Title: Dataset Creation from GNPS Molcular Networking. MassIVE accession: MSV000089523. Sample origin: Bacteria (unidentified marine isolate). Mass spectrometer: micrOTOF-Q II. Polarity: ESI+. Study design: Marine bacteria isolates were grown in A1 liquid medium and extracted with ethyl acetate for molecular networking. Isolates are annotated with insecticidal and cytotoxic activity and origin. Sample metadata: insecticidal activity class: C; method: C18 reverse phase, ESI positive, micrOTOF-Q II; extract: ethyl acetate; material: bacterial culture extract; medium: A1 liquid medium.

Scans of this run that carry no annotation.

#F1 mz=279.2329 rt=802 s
main peaks [>20%] at m/z 93.066 / 95.075 / 97.057 / 105.073 / 107.082 / 109.096 / 110.098 / 111.071 / 113.054 / 127.100 / 139.009 / 167.150 / 260.087 / 261.167 / 263.101 / 268.077.
other peaks [<20%] at m/z 110.024 / 122.108 / 123.073 / 125.091 / 137.089 / 144.098 / 262.102 / 277.100.

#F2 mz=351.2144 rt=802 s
main peaks [>20%] at m/z 279.230 / 351.214.
other peaks [<20%] at m/z 91.051 / 95.082 / 105.066 / 107.086 / 109.104 / 119.082 / 261.217 / 262.222 / 280.233 / 297.240 / 349.197.

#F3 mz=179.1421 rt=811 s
main peaks [>20%] at m/z 91.048 / 93.065 / 95.076 / 105.069 / 107.099 / 115.052 / 116.047 / 121.097 / 122.057 / 125.070 / 133.113 / 138.009.
other peaks [<20%] at m/z 123.068.

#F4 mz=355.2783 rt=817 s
main peaks [>20%] at m/z 353.230.
other peaks [<20%] at m/z 95.077 / 96.042 / 99.040 / 105.063 / 108.044 / 115.087 / 117.102 / 120.079 / 128.071 / 133.049 / 134.107 / 139.071 / 145.093 / 186.065 / 194.123 / 263.100 / 264.979 / 273.187 / 277.171 / 281.118 / 282.079 / 285.194 / 295.177 / 296.127 / 301.192 / 303.163 / 312.134 / 318.150 / 321.182 / 322.176 / 323.083 / 327.141 / 337.247 / 338.052 / 339.105.

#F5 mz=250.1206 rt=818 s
main peaks [>20%] at m/z 107.035 / 109.049 / 134.046 / 182.052.
other peaks [<20%] at m/z 108.040 / 119.032 / 125.003 / 135.047 / 149.998 / 165.022 / 183.055.

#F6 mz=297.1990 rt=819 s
main peaks [>20%] at m/z 297.200.
other peaks [<20%] at m/z 91.042 / 98.049 / 103.054 / 105.068 / 108.036 / 111.068 / 116.048 / 119.074 / 123.079 / 151.111 / 161.120 / 192.086 / 254.096 / 260.768 / 277.146 / 278.169 / 280.079 / 294.995 / 295.188.

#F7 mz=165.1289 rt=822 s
main peaks [>20%] at m/z 105.067 / 119.082 / 123.034 / 147.109.
other peaks [<20%] at m/z 91.054 / 103.041 / 104.988 / 106.069 / 106.961.

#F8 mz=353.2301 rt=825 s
main peaks [>20%] at m/z 334.280 / 351.214 / 353.230.
other peaks [<20%] at m/z 95.058 / 96.064 / 97.063 / 112.083 / 143.073 / 145.072 / 261.163 / 280.231 / 281.164 / 290.196 / 297.200 / 308.138 / 309.187 / 313.172 / 317.282 / 324.148 / 333.205 / 335.164 / 335.304.

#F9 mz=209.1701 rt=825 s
main peaks [>20%] at m/z 94.060 / 95.064 / 107.064 / 108.070 / 115.053 / 119.056 / 120.071 / 121.072 / 122.082 / 134.078 / 140.047 / 153.105.
other peaks [<20%] at m/z 93.047 / 103.051 / 104.045 / 105.061 / 106.058 / 111.059 / 113.035 / 114.979 / 121.965 / 123.114 / 125.006 / 125.063 / 135.094 / 137.049 / 139.054 / 141.059 / 146.066 / 147.082 / 149.033 / 151.081 / 155.079 / 168.080 / 183.066 / 209.170.

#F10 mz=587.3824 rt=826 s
main peaks [>20%] at m/z 277.144 / 295.151 / 313.174 / 314.160 / 318.168 / 587.387.
other peaks [<20%] at m/z 111.050 / 119.078 / 123.118 / 272.135 / 278.155 / 281.207 / 293.127 / 296.152 / 297.215 / 299.218 / 310.184 / 311.156 / 315.161 / 316.121 / 317.236 / 327.173 / 328.143 / 329.044 / 329.144 / 330.158 / 331.174 / 332.183 / 336.182 / 337.187 / 339.213 / 352.189 / 354.197 / 383.187 / 550.342 / 585.356.

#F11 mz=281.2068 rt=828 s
main peaks [>20%] at m/z 91.048 / 95.041 / 97.063 / 98.091 / 105.071 / 106.068 / 107.090 / 108.047 / 109.081 / 114.091 / 115.049 / 117.071 / 121.102 / 123.118 / 125.089 / 128.062 / 279.100 / 279.221.
other peaks [<20%] at m/z 98.013 / 103.057 / 104.066 / 104.998 / 109.946 / 110.067 / 110.142 / 111.076 / 131.083 / 135.103 / 139.107 / 144.155 / 147.107 / 195.037 / 261.158 / 262.125 / 262.791.

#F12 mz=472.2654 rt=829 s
main peaks [>20%] at m/z 408.274 / 472.268.
other peaks [<20%] at m/z 115.054 / 136.065 / 143.068 / 156.071 / 260.120 / 296.140 / 307.208 / 308.179 / 317.688 / 324.105 / 324.247 / 333.130 / 344.138 / 355.202 / 380.138 / 380.669 / 383.127 / 389.305 / 399.186 / 406.265 / 408.086 / 409.279 / 454.272 / 455.328 / 456.299 / 457.305 / 470.256 / 470.500.
